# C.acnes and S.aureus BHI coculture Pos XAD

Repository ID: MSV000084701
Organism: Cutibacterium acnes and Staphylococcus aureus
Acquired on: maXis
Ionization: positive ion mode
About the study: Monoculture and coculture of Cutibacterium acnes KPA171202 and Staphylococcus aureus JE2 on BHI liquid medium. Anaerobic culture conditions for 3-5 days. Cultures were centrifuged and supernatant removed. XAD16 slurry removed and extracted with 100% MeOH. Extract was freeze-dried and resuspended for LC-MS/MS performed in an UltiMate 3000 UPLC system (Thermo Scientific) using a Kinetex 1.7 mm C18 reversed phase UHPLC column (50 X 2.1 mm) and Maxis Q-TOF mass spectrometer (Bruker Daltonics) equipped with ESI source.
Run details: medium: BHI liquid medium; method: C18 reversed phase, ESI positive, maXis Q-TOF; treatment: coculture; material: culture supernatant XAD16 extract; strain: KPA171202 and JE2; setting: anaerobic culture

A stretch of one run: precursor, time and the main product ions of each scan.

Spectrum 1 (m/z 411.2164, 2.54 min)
120.0785 15
125.0671 10
127.0858 11
136.0779 9
155.0757 9
166.0831 8
181.0954 75
182.0991 15
187.1069 100
188.1066 9
219.1354 9
228.1335 14
233.1298 9
244.1270 14
245.0934 56
248.1013 13
311.1815 23
368.1998 26

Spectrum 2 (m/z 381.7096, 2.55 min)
119.0476 6
120.0763 6
129.1013 32
136.0741 100
137.0788 7
146.0892 4
147.0421 10
181.0943 14
211.1198 7
212.1041 4
215.1376 44
216.1399 6
239.1069 9
239.1483 19
240.1320 26
343.2330 4
351.1573 4
367.2044 6

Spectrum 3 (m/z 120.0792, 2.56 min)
102.0451 8
103.0525 100
104.0559 12
118.0628 7
120.0794 20

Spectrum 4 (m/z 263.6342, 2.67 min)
102.0543 4
110.0697 100
111.0711 7
138.0640 4
141.0629 7
143.1171 13
147.1096 5
156.0756 5
166.0605 10
181.1061 5
209.1022 15
223.1542 5
227.1134 84
228.1158 8
234.1206 3
244.1661 7
245.1403 4
251.1479 8

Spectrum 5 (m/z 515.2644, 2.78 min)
110.0701 62
129.0993 23
147.1104 22
155.0816 14
217.1325 18
244.1653 100
245.1700 12
248.1487 19
266.1563 26
270.1084 15
276.1710 10
277.0828 10
341.1904 10
391.2333 10
395.2035 16
478.2413 10
488.2815 18
515.2574 22

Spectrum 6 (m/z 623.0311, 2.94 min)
287.9455 5
289.9402 6
329.9584 6
331.9534 10
351.9572 11
353.9538 5
393.9703 19
395.9680 5
413.9750 17
415.9718 13
455.9884 23
457.9818 8
475.9942 21
477.9875 39
540.0057 96
541.0107 12
558.0157 34
623.0331 100

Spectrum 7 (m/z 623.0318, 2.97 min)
289.9404 7
291.9369 4
331.9526 10
333.9486 5
351.9591 5
353.9539 6
393.9696 18
413.9732 14
415.9709 10
455.9857 16
457.9831 5
475.9929 19
477.9897 34
478.9872 5
540.0060 89
541.0078 8
558.0163 32
623.0320 100

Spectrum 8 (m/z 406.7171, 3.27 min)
120.0818 6
127.0851 7
129.0991 10
136.0741 28
147.0714 7
155.0804 7
171.0724 7
203.1022 31
212.1369 6
228.1029 7
233.1293 13
244.1266 7
245.1119 100
246.1185 7
261.1223 8
301.1521 8
327.2110 22
328.2130 8

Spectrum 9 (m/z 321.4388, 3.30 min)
100.0773 11
110.0703 100
111.0760 15
116.0668 20
120.0756 12
129.0988 17
159.0729 14
162.1011 11
175.1169 17
176.1146 11
183.1470 13
227.1039 13
231.1241 84
232.1227 14
244.1665 13
249.1329 22
266.1518 14
269.1255 14

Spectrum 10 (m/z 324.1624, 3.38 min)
112.0863 3
178.0881 4
183.1225 4
183.1469 9
195.0752 3
199.0697 3
200.1494 9
210.0876 6
212.1022 3
213.0860 9
229.1538 11
244.1397 3
245.1457 3
254.1232 3
255.1090 6
271.1501 6
272.1347 100
273.1368 12

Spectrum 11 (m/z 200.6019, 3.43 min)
103.0526 19
104.0576 2
110.0696 100
111.0726 7
112.0867 3
120.0793 100
121.0819 10
128.9515 3
129.1015 3
146.9604 4
149.0598 2
158.0858 3
162.1006 17
163.1051 3
166.0609 7
170.0588 3
174.1365 2
175.1200 3

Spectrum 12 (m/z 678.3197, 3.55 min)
120.0788 4
127.0844 3
171.0759 14
175.1188 15
177.1009 7
187.1063 6
214.1279 3
244.1289 7
300.1185 10
317.1479 3
344.1597 4
414.1945 4
439.1960 3
454.2271 4
457.2042 34
458.2062 7
474.2289 5
678.3192 100

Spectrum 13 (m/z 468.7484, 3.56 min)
127.0849 40
129.1004 14
155.0804 48
157.0991 8
169.1071 8
169.1326 7
171.0748 8
187.1073 6
197.1015 11
203.1014 100
204.1046 10
214.1275 5
226.1543 6
242.1123 30
260.1226 44
268.1288 7
436.2525 9
453.2545 19

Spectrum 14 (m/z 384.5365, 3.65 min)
101.0690 20
110.0695 71
155.0901 35
181.0965 11
183.1476 26
199.1062 18
207.1230 18
217.1174 50
235.1177 37
237.1254 19
249.0972 24
259.1340 49
266.1238 100
296.1592 22
301.1539 12
314.1713 13
315.1521 29
363.1763 66

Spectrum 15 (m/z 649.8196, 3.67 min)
195.1105 3
217.1174 29
218.1201 4
235.1174 4
285.1009 8
314.1699 100
315.1724 17
363.1765 6
388.1689 13
388.6719 5
413.1592 10
436.6947 4
479.2390 4
493.2378 8
493.7365 5
573.3125 6
647.2706 5
649.8204 12

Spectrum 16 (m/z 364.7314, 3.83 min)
110.0694 59
116.0685 17
120.0786 34
129.1010 100
136.0749 45
141.0999 20
175.1175 16
178.1323 22
197.1639 18
199.1802 30
223.1527 56
226.1537 18
227.1033 20
244.1648 21
251.1500 25
255.1445 26
268.1760 21
272.1693 20

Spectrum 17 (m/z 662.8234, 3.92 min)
110.0699 16
116.0687 12
203.1017 42
231.0973 29
235.1180 10
245.0759 12
253.1288 17
314.1699 13
346.1234 17
472.2186 8
475.1666 12
547.7780 9
591.2949 8
605.2929 22
605.7933 12
614.2998 8
660.3056 8
662.8239 100

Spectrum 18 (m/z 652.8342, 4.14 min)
127.0855 23
155.0806 41
171.0757 20
217.1172 16
244.1277 39
268.1270 21
302.1705 47
314.1698 34
399.2234 100
400.2245 23
428.2121 21
453.7246 14
454.2260 13
456.2440 58
457.2475 13
502.2512 15
548.3046 14
652.8344 46

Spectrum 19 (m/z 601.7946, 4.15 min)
143.0808 4
155.0807 6
171.0752 15
203.1016 83
204.1047 9
242.1125 4
244.1286 11
256.1639 3
260.1233 19
261.1242 4
268.1268 3
355.1606 7
373.1710 100
374.1741 19
519.2684 5
547.2613 7
599.3298 31
601.7947 4

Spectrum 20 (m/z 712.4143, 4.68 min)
183.1227 4
183.1467 4
211.1426 5
215.1383 28
217.1319 3
223.1177 4
226.1163 4
229.1539 15
230.1136 4
244.1277 4
320.1688 4
340.1623 3
439.2440 10
453.2437 7
538.3301 3
566.3293 7
599.3295 8
712.4146 100

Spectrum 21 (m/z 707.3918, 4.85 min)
116.0693 22
169.0960 13
183.1483 18
186.1223 100
187.1255 11
211.1433 46
214.1185 32
223.1535 15
229.1535 33
251.1500 42
326.2059 66
425.2761 23
461.2883 17
543.3040 12
576.3500 87
577.3549 33
600.8348 16
601.3399 16

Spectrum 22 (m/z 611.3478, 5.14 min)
169.1327 6
197.1272 14
245.1122 100
246.1152 12
295.1881 5
296.1956 18
297.1994 3
342.1797 11
355.1600 4
367.2686 3
395.2643 10
427.2689 4
455.2642 10
472.2917 4
492.3165 5
555.3296 3
583.3234 18
584.3266 7

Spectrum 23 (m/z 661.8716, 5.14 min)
199.1068 4
229.1537 18
230.1120 8
244.1282 4
245.1121 100
246.1150 13
286.1746 5
298.1736 7
342.1795 6
355.1617 5
383.2274 16
397.2431 14
455.2641 8
496.3102 16
497.3159 4
583.3220 19
584.3272 6
593.3629 4

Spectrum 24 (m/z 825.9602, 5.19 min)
227.1014 21
230.1127 13
296.1959 10
331.1603 13
344.1805 100
345.1837 18
395.2639 11
430.2294 6
496.3130 7
583.3231 34
584.3266 11
608.3398 7
626.3502 18
707.4071 27
708.4067 14
725.4186 74
726.4215 30
727.4246 8

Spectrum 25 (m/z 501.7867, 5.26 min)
120.0793 12
127.0850 8
136.0742 24
155.0811 26
183.1482 11
185.1635 52
213.1583 32
217.1325 37
229.1531 100
230.1563 16
233.1251 10
245.1281 36
261.1233 13
286.1751 27
383.2280 34
384.2302 7
399.2004 20
408.1901 8

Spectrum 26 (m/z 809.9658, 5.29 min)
200.1383 2
228.1331 2
263.1380 14
360.1908 100
361.1941 22
362.1963 3
459.2590 4
555.3137 3
638.3508 3

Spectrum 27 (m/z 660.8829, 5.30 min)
169.1326 11
197.1270 22
199.1061 21
227.1016 46
228.1049 6
229.1171 14
247.1276 9
295.1896 6
296.1956 34
326.1705 8
342.1805 12
344.1806 100
345.1840 18
395.2641 16
455.2642 15
492.3172 7
583.3228 31
584.3261 10

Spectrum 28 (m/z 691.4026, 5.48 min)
199.1067 25
215.1375 41
227.1022 46
229.1166 17
244.1292 15
245.1262 11
272.1601 24
342.1799 26
344.1804 100
345.1847 21
393.2473 15
421.2437 14
455.2649 29
472.2903 14
478.2656 25
486.2690 11
583.3234 83
584.3262 29

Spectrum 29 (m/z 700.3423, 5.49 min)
183.1481 23
199.1069 22
211.1434 33
212.1019 22
227.1021 26
229.1537 100
245.1151 21
314.1358 15
342.1789 20
344.1803 75
345.1835 21
440.2505 28
455.2628 16
474.7464 18
534.2189 16
583.3257 44
584.3250 16
638.3483 15

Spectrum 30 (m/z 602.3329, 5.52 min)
120.0786 3
130.0639 5
136.0745 2
183.1479 6
211.1407 3
217.1318 19
229.1532 100
230.1565 14
245.1276 13
376.2204 6
473.2782 5

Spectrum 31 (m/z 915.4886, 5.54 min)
217.1320 8
229.1537 28
245.1163 18
261.1584 16
274.0915 8
286.1750 11
289.1532 36
290.1566 5
344.1808 6
383.2276 100
384.2303 20
386.2062 13
399.2036 8
533.2747 8
583.3231 7
627.3486 27
628.3521 9
915.4980 6

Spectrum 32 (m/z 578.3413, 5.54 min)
120.0788 19
155.1163 13
183.1109 24
183.1479 18
197.1281 22
200.1385 100
211.1414 22
217.1330 21
228.1318 18
229.1528 49
245.1236 20
279.1707 19
296.1941 16
326.2060 45
342.1828 24
376.2227 18
473.2749 78
474.2768 21

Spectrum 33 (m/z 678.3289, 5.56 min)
167.0797 7
185.0902 6
199.0695 20
212.1028 18
229.1533 100
230.1566 14
242.1122 6
244.1284 10
270.1074 11
309.1471 5
314.1480 5
440.2498 26
441.2521 6
516.2089 8
534.2202 26
535.2228 8
583.2528 4
647.3029 14

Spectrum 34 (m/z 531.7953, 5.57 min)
112.1105 7
169.1303 8
183.1116 20
183.1478 8
195.1105 5
211.1428 6
215.1371 100
216.1407 13
229.1537 52
230.1560 6
272.1608 7
275.1758 18
276.1764 5
294.1793 6
308.1666 5
308.1967 13
391.2337 8
409.2428 10

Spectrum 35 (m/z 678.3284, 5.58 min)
167.0797 7
185.0909 6
199.0698 20
212.1020 16
229.1535 100
230.1563 12
244.1282 13
245.1122 28
270.1070 9
309.1435 5
343.1954 5
440.2481 21
441.2493 6
516.2085 7
534.2175 24
535.2239 7
583.3240 6
647.3022 13

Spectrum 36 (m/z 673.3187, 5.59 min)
130.0629 3
147.0755 17
183.1459 2
197.1259 3
226.1177 3
227.1021 9
229.1550 3
244.1279 100
245.1196 14
246.1259 3
267.1331 26
268.1353 4
296.1936 3
342.1830 3
344.1840 2
430.1954 2
583.3242 3
670.4057 3

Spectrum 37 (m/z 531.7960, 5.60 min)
116.0710 6
155.0789 8
183.1112 16
183.1467 14
195.1105 8
211.1392 8
215.1375 100
216.1419 14
229.1539 87
230.1129 6
244.1287 8
272.1601 17
275.1749 21
276.1768 6
308.1982 10
316.1754 6
344.1640 10
409.2396 11

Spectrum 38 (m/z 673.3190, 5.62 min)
120.0786 2
130.0492 3
147.0750 16
197.1278 2
226.1173 3
227.1021 8
229.1532 4
244.1279 100
245.1284 14
267.1327 26
268.1371 4
296.1946 3
341.1805 3
342.1811 2
430.1960 2
455.2655 2
473.2792 2

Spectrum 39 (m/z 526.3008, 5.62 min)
120.0784 7
158.0835 6
171.0909 11
181.0960 7
183.1475 8
215.1376 39
227.1530 22
229.1534 100
230.1569 10
245.1120 17
267.1317 11
284.1748 10
312.1700 26
313.1727 7
395.2279 28
413.2179 20
522.3079 7
526.3020 12

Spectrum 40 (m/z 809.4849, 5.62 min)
183.1460 4
197.1267 4
213.1236 4
229.1545 12
230.1123 4
244.1285 6
245.1133 8
314.1833 4
342.1803 8
344.1887 4
360.1893 11
376.2221 9
473.2745 100
474.2786 28
475.2815 5
572.3419 5
638.3444 5
751.4336 4

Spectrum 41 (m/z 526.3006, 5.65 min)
120.0784 17
171.0891 14
197.1633 21
215.1375 38
225.1570 15
227.1523 28
229.1519 36
245.1114 100
246.1138 18
284.1758 14
312.1681 26
342.1803 46
343.1825 12
395.2292 30
413.2177 21
427.2710 14
455.2671 25
526.2989 13

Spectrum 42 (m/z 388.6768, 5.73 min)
129.0625 4
136.0741 71
137.0765 6
159.0737 5
185.0912 11
187.0697 5
197.1274 93
198.1301 7
203.1015 100
204.1048 7
225.1224 44
226.1240 4
229.1165 4
312.1537 5
340.1491 53
341.1533 9
366.1663 4
383.1916 5

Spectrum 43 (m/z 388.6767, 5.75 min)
129.0642 4
136.0744 73
137.0771 7
159.0753 6
185.0909 11
187.0705 4
197.1272 100
198.1300 9
203.1016 98
204.1051 9
207.1134 4
225.1223 49
226.1264 6
229.1167 8
312.1528 4
340.1493 48
341.1522 8
383.1919 6

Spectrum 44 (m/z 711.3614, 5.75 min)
120.0790 7
212.1393 8
226.1187 10
229.1535 19
278.1487 8
323.1696 21
331.1599 23
391.2324 9
419.2314 7
428.2125 100
429.2148 24
575.2797 6
599.3173 13
617.3278 9
673.3371 22
674.3363 7
698.3844 17
699.3887 8

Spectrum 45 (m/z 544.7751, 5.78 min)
116.0691 99
120.0790 16
133.0837 25
136.0739 30
177.1099 18
183.1471 28
211.1063 100
211.1412 16
229.1525 51
233.1284 53
261.1226 36
267.1299 36
325.1483 58
342.1753 61
436.1812 25
453.2061 84
454.2068 20
538.2248 17

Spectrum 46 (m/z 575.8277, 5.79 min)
133.0835 5
155.0810 8
183.1482 8
198.0864 43
199.0926 4
215.1369 5
217.1311 12
227.0995 4
229.1530 100
230.1566 19
245.1256 4
274.1531 10
317.1595 13
344.1776 5
345.1539 8
347.1471 7
473.2756 3
574.3141 6

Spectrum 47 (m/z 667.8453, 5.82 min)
120.0788 5
147.0746 8
229.1545 7
244.1279 52
245.1292 9
278.1487 10
296.1576 7
341.1806 100
342.1835 21
391.2328 7
395.2273 5
419.2275 5
488.2477 4
526.2693 8
599.3187 9
600.3203 4
617.3293 6
645.3441 4

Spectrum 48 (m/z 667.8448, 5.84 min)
120.0776 6
147.0756 4
209.0915 7
229.1547 6
244.1280 54
245.1296 9
278.1493 9
296.1596 7
341.1805 100
342.1829 20
391.2329 7
395.2278 6
419.2305 5
488.2458 4
526.2687 9
599.3215 11
617.3278 5
645.3414 4

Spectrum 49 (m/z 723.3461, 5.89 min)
212.1023 23
229.1534 100
230.1571 13
280.2028 14
289.1023 16
308.1954 7
360.1401 14
379.1961 15
428.2122 10
439.2910 44
440.2505 39
440.2883 16
441.2510 10
534.2198 20
535.2250 6
561.3388 7
589.3318 7
647.3041 6

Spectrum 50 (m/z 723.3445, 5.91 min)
212.1019 24
229.1541 100
230.1139 7
230.1565 15
280.2012 19
289.1030 18
308.1971 9
360.1394 18
379.1976 20
428.2121 9
439.2902 52
440.2488 39
440.2912 18
441.2512 11
534.2208 21
561.3398 7
589.3348 11
647.3036 7

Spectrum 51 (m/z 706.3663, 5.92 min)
183.1473 5
213.0854 7
230.1127 100
231.1159 11
312.1541 8
337.2221 21
365.2178 24
366.2196 5
383.2281 26
384.2328 6
399.2043 5
411.2224 44
412.2271 10
574.2867 10
594.3264 18
595.3267 6
609.3388 18
610.3445 7

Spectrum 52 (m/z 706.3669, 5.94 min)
183.1471 6
213.0853 8
229.1544 5
230.1125 100
231.1162 8
312.1535 10
337.2226 19
365.2175 26
383.2283 26
384.2318 6
399.2019 6
411.2231 39
412.2254 9
574.2886 11
594.3245 20
595.3270 6
609.3409 17
610.3422 6

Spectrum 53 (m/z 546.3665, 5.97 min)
116.0678 15
120.0773 12
133.0839 56
136.0735 16
177.1097 39
191.1284 10
211.1061 16
221.1371 12
229.1533 100
230.1619 12
233.1297 13
261.1207 11
263.1368 43
264.1383 15
286.1750 13
325.1492 14
360.1884 15
453.2078 15

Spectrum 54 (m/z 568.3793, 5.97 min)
133.0848 61
136.0741 34
155.0799 20
177.1120 55
191.1264 21
215.1399 14
217.1349 19
229.1539 100
230.1128 80
230.1561 16
231.1152 17
235.1575 15
286.1733 19
337.2226 32
365.2189 16
366.2187 15
383.2250 32
438.1680 17

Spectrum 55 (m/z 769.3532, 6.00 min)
120.0801 3
183.1457 5
211.1426 3
212.1016 4
215.1382 6
229.1543 16
230.1132 4
233.1363 3
244.1244 3
245.1136 6
261.1210 3
263.1366 8
344.1814 3
398.1625 3
626.2900 5
672.2968 11
673.3041 6
769.3541 100

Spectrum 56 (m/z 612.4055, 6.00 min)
120.0800 67
133.0839 100
147.0769 23
177.1112 80
183.1492 31
197.1274 24
211.1420 30
221.1333 25
229.1536 97
230.1128 43
243.1304 33
244.1285 49
245.1121 31
284.0866 30
302.1691 26
352.1497 23
403.1629 31
610.3846 22

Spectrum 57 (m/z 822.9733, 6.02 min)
215.1384 3
226.1531 8
229.1520 7
244.1273 4
245.1155 4
254.1482 7
263.1370 16
264.1380 3
326.2021 3
344.1827 5
360.1902 100
361.1946 20
362.1949 4
384.2284 3
428.2102 3
440.2457 4
459.2607 5
638.3527 4

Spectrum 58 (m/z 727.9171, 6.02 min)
147.0754 6
169.1323 11
197.1256 5
211.1428 5
227.1013 8
229.1531 20
230.1125 8
244.1281 100
245.1289 10
338.1333 8
344.1812 8
383.2310 5
409.2068 10
437.2030 20
440.2462 13
466.3018 10
550.2854 9
662.4261 5

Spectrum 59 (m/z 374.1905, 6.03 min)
116.0688 53
120.0772 13
130.0631 11
136.0730 49
159.0921 12
167.1176 21
181.1338 24
183.1485 11
209.1258 38
211.1406 13
213.1220 100
214.1281 14
229.1559 13
230.1354 10
231.1107 52
233.1265 51
326.2064 17
372.1870 11

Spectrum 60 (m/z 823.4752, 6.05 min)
133.0834 3
191.1272 4
197.1272 3
226.1542 4
229.1541 6
230.1115 5
244.1316 4
254.1492 8
263.1375 18
360.1912 100
361.1930 24
362.1964 3
409.2449 3
459.2586 5
537.2991 3
583.3206 3
638.3500 7
639.3597 3
